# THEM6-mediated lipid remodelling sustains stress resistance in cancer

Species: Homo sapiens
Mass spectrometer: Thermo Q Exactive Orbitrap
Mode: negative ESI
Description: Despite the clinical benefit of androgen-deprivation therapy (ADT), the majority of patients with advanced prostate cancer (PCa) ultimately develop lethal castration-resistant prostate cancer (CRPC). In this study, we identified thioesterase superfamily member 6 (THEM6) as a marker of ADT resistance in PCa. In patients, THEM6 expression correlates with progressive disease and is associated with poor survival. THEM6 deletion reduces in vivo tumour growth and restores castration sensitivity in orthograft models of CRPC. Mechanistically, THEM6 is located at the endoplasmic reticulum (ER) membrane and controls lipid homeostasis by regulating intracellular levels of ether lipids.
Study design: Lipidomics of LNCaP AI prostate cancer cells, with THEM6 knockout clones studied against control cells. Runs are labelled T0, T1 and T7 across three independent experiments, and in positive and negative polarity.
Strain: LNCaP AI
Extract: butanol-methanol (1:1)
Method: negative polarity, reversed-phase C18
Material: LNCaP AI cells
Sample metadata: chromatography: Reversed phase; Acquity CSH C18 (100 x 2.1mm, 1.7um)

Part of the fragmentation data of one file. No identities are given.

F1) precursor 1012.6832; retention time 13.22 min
718.7327:100 566.7455:67 849.4309:62 784.7111:62 96.9698:60 176.9351:57 354.2851:57

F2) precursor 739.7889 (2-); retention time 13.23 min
194.9469:100 696.7665:87 176.9359:35 598.7849:31 621.9550:18 765.9067:18 252.6074:17 283.9176:16 119.4926:15 203.3294:14 125.2899:14 168.8926:13

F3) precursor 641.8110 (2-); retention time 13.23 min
194.9468:100 598.7891:83 96.9697:77 176.9359:64 696.7673:48 544.7542:44 580.7787:42 216.9283:36 91.3248:27 562.7675:16 254.6219:12 460.8241:10 453.5819:10 262.7049:10 153.4242:9 97.9881:9 117.2197:9 98.3476:8 136.6045:8

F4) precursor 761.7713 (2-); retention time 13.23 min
194.9467:100 176.9362:59 838.7068:45 686.7015:22 740.7310:18 704.7065:15 1168.7109:12 594.1938:11 109.6751:10 515.4957:10 318.6312:10 354.1628:10 246.8871:10 258.0453:9 216.9269:9 372.1385:9

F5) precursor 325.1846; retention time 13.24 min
325.1847:100 91.3172:3 183.0119:1 52.0362:1

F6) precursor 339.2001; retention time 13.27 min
339.1999:100 189.7884:3 198.9173:3 96.9694:2 250.1178:2 279.8766:2 73.8776:2

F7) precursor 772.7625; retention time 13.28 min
442.8068:100 460.8165:78 478.8278:66 96.9695:55 424.7976:49 176.9371:24 216.9284:24 522.7760:22 558.7959:19 576.8037:17 679.1210:14 420.8282:14 300.8643:12 194.9455:12 461.4503:11 71.9588:10 75.0565:9

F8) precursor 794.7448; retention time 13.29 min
544.7563:100 562.7679:51 464.7901:51 96.9698:47 216.9296:46 580.7770:42 526.7399:35 598.7847:32 442.8072:29 487.8471:24 337.2676:22 428.7932:21 83.0876:21 67.1000:18 57.9142:18

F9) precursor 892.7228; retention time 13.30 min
544.7590:100 598.7848:97 96.9699:94 562.7642:62 699.6733:51 230.0650:47 443.2698:44 415.8385:42 197.8401:39 122.8517:38 112.1187:37

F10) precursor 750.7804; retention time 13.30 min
456.8466:100 420.8237:45 438.8366:35 96.9697:31 194.9471:30 176.9364:27 216.9286:12 336.8877:11 402.8156:10 340.8615:7 198.9182:7 318.8768:6 300.8650:6 458.0555:6 97.8857:6 614.8051:5 190.8033:5

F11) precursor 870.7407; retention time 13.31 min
442.8098:100 576.8080:95 460.8205:86 176.9359:44 478.8286:43 194.9471:39 96.9698:31 505.3076:28 810.7324:27 694.7616:26 95.1029:24 272.7278:22 69.0819:18

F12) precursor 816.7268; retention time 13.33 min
566.7408:100 584.7413:100 96.9699:84 539.1823:77 479.9702:76 683.0415:60 355.1775:58 774.2835:58 71.9019:46

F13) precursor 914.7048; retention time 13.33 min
96.9696:100 566.7393:50 682.7273:40 584.7482:35 646.7096:33 781.6877:31

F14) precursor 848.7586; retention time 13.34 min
456.8464:100 194.9468:67 96.9695:47 438.8370:23 420.8254:21 216.9278:19 343.7061:14 540.9336:13 244.9695:13 554.8234:13

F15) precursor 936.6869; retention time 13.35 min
539.4122:100 757.6368:76 540.5909:64 722.7040:63 312.9547:63 163.8743:58 73.9329:46

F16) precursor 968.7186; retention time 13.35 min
576.8046:100 460.8173:33 96.9693:29 194.9478:27 478.8305:26 315.3122:20 312.9923:19 293.7836:18 90.0704:17

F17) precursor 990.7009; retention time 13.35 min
598.7884:100 544.7534:52 96.9699:46 381.0529:33 441.7067:30

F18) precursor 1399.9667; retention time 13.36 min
1399.9628:100 281.2479:86 253.2167:73 152.9957:35 255.2328:29 96.9697:25 850.3572:23 389.2134:21

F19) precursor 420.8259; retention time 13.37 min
80.9649:100 271.3064:23 303.0644:21 122.8557:21 78.9592:21 260.9875:19 82.9567:18

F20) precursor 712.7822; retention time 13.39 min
96.9693:100 194.9469:61 176.9362:54 206.7807:16 469.9094:15 216.9270:14 248.9401:13 524.4449:13 230.9356:13 148.8529:13

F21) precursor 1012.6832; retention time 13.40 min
96.9698:100 543.4429:87 721.9532:80 199.0094:73 78.9588:70 107.1483:69 164.1378:69

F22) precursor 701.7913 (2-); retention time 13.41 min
194.9470:100 718.7499:67 96.9697:62 176.9364:45 816.7264:30 584.7479:18 216.9285:12 625.6089:11 360.4406:10 845.6837:10 645.6285:10 933.4079:10 540.1972:8 170.2357:8 427.7597:8

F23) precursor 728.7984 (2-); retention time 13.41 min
336.8873:100 576.8071:42 194.9465:42 434.8630:42 176.9354:28 318.8770:16 539.8898:12 420.0264:11 474.6198:11 906.4877:11 1126.6479:11 323.6520:9 433.5917:9 160.3099:9 113.6301:8

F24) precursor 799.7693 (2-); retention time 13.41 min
194.9467:100 816.7257:65 718.7471:63 176.9359:33 720.7245:17 958.9446:16 759.0568:16 483.8726:15 358.1973:15 526.7318:14 291.7702:14 254.2047:12 158.3120:12 216.9298:11 126.0413:8

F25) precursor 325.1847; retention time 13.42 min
325.1845:100 183.0123:1 87.8656:1

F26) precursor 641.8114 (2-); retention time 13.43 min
194.9468:100 96.9696:74 598.7854:58 176.9359:54 696.7640:51 580.7781:40 544.7553:34 562.7626:29 216.9284:15 500.8089:12 336.8881:8 456.8500:7 289.1746:7 312.2021:7 530.6856:7 91.4235:7 135.1110:7 460.8130:7 94.8378:7 193.4715:6

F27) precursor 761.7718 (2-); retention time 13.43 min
194.9467:100 176.9360:86 838.7079:82 740.7381:28 704.7059:23 686.6989:21 722.7131:17 524.3144:15 1045.2941:15 352.6760:15 369.6336:15 198.9171:14 539.1143:12 178.3953:11

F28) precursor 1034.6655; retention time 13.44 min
96.9700:100 704.7173:95 458.0500:87 548.8628:77 376.4646:76 73.0680:60

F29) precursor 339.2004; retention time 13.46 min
339.2001:100 96.9696:9 302.8695:4 137.8776:3 200.9225:2 186.7930:2 232.2911:2 180.9772:2

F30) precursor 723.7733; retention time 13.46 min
96.9696:100 194.9466:61 176.9361:29 550.2213:19 78.9589:16 244.9572:14 206.0874:13 312.0124:13 109.0275:13 90.0211:12 52.9960:12

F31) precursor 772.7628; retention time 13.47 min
442.8079:100 460.8188:58 478.8297:50 96.9697:45 176.9358:33 194.9470:30 576.8090:26 424.7971:16 522.7756:9 318.8793:9 558.8015:9 540.7844:9 198.9167:8 125.9245:6 103.0348:6 87.0017:6 53.9782:5

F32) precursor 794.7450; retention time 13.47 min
96.9694:100 544.7586:96 526.7432:93 580.7767:47 562.7684:38 464.7899:33 568.6363:30 198.9171:29 455.4820:28 598.7842:27 194.9471:26 476.2597:25 94.8609:22 311.7225:22 74.0459:21 145.0574:20

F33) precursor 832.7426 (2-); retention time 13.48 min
194.9463:100 198.9177:39 176.9352:37 644.6711:35 941.4881:32 618.7301:30 662.6776:29 810.6274:28 373.7578:23 229.3305:23 242.0558:22 323.3811:22 252.2971:20 216.9271:19 209.6123:18 149.6325:15

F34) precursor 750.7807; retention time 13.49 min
456.8469:100 420.8266:47 96.9693:43 438.8364:33 194.9469:29 216.9290:24 176.9363:23 402.8130:10 78.9588:9 318.8771:8 336.8886:8 340.8582:7 324.7495:6 686.6649:6 387.1431:6 322.2312:5 129.0569:5 88.1137:5

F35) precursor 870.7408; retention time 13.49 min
478.8305:100 442.8064:90 576.8066:79 460.8166:51 96.9695:47 194.9464:44 176.9363:31 216.9274:25 78.9589:24 238.2434:23 514.4840:22 508.1339:20 120.1239:20 179.0249:19

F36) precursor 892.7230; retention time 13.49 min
598.7885:100 544.7559:88 464.7874:39 96.9696:35 562.7659:32 216.9268:29 580.7729:27 198.9179:25 539.9736:24 203.0176:23 194.9485:22 566.1425:22 642.3516:21 769.2792:20 155.8002:19

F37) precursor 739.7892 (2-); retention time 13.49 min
194.9475:100 696.7679:67 176.9361:30 598.7876:23 216.9272:23 1168.9492:21 521.5319:14 576.8087:14

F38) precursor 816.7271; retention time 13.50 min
566.7400:100 96.9697:98 584.7517:58 543.6656:57 303.1003:54 490.3307:47 117.0273:46 59.9218:45 87.8641:42 99.8617:41

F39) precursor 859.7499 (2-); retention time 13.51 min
194.9466:100 838.7053:78 936.6793:70 740.7277:61 176.9359:31 1461.8057:22 1637.9098:20 1680.6119:19 619.0284:17 735.2548:17 679.8389:15 344.1639:15 191.7521:14 486.6411:14 277.2273:12 193.3447:11 135.2503:10 153.2373:10 131.0889:9 132.9619:8

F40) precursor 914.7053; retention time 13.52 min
566.7434:100 96.9696:83 752.1956:68 202.9671:65 602.7525:64 514.7080:62 263.9413:61 620.7658:61 198.9195:61 194.9454:57 65.9865:55 277.1218:52

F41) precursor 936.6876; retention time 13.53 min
668.6987:100 722.7142:84 650.6858:68 433.2147:60 483.5912:58 192.0977:56 240.0490:49

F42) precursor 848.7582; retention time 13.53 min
456.8459:100 194.9472:80 96.9696:75 438.8399:21 176.9359:21 681.7240:18 757.9465:16 403.2522:16 518.8979:15 81.9767:15

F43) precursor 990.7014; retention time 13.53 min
598.7854:100 544.7518:66 696.7614:29 96.9696:29 194.9463:29 78.9587:18

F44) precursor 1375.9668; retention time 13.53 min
255.2330:100 227.2017:86 281.2482:80 1375.9661:72 152.9957:60 673.4839:49 645.4516:41 363.1955:35 391.2300:15 1369.5549:10 96.9697:9 381.0755:8 381.2079:8 614.2808:8

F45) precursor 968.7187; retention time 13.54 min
576.8049:100 96.9698:39 194.9459:35 478.8280:22 735.0287:20 784.2532:19 211.8350:18 281.8158:17 208.8656:15

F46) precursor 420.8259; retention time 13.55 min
80.9649:100 334.6920:20 125.8280:19 197.0665:19 92.0927:18 62.8939:16 58.0898:15 53.9960:15 56.0339:14

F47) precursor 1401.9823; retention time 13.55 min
281.2489:100 1401.9818:78 152.9959:61 255.2330:48 253.2173:44 671.4720:24 673.4831:20 227.2021:19 417.2417:18 391.2277:16 389.2093:12 699.5021:10 435.2509:8 96.9697:7 645.4535:7 409.2372:7

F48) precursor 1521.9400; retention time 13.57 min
1423.9691:100 281.2478:34 255.2332:8 152.9959:8 829.4422:7 831.4515:7 253.2182:5 433.0180:4 444.8011:4

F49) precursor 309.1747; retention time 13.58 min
309.1753:100 96.9601:11 265.0207:3 92.9683:2

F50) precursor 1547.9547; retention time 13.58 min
1449.9769:100 281.2488:43 857.4791:20 253.2172:9 829.4427:8 541.6439:5 1322.6162:5 417.2420:5

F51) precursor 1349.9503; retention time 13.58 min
255.2331:100 152.9957:40 227.2016:34 281.2496:26 100.1276:17

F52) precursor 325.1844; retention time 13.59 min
325.1847:100 183.0127:3 184.1394:1 268.0924:1

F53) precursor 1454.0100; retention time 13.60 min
281.2487:100 152.9959:39 1453.9950:39 279.2326:37 699.4980:20 417.2417:20 697.4843:16 415.2248:7 1275.6089:4 1067.4303:4

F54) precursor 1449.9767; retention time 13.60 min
1449.9840:100 281.2481:30 253.2165:13 829.4385:11 1398.4326:10 857.4813:10 692.9657:9 267.7105:8 518.4632:8 152.9968:8 1173.8428:7 129.8436:7 178.0427:6

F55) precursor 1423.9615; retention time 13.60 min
1423.9624:100 281.2480:42 255.2327:19 253.2179:14 831.4575:13 829.4330:12 1273.0699:10 683.3681:9 669.4448:9 1381.1105:9 394.2644:9 583.1672:9 385.0008:9

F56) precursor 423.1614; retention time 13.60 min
325.1850:100 325.9653:12 326.1860:4

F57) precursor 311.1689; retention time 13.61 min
311.1693:100 183.0130:2 91.3164:1

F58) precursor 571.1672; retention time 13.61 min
473.1906:100 318.8793:6 144.1097:4 175.0684:4

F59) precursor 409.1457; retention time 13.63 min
311.1693:100

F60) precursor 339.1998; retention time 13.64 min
339.2005:100 200.9229:3 260.9343:2 142.1250:2 100.0041:2

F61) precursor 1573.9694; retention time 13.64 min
1475.9946:100 281.2497:28 855.4593:13 279.2325:12 857.4799:5 1387.0925:5

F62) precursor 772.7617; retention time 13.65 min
442.8075:100 478.8270:80 460.8173:69 576.8006:48 424.7968:48 558.7977:22 96.9695:22 194.9467:16 703.0173:16 727.1880:14 742.1059:14 517.0933:14

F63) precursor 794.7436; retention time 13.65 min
544.7582:100 774.8172:73 143.8645:68 677.3991:67 554.8244:65 416.2533:63 67.9382:61 96.9701:59 249.1707:55
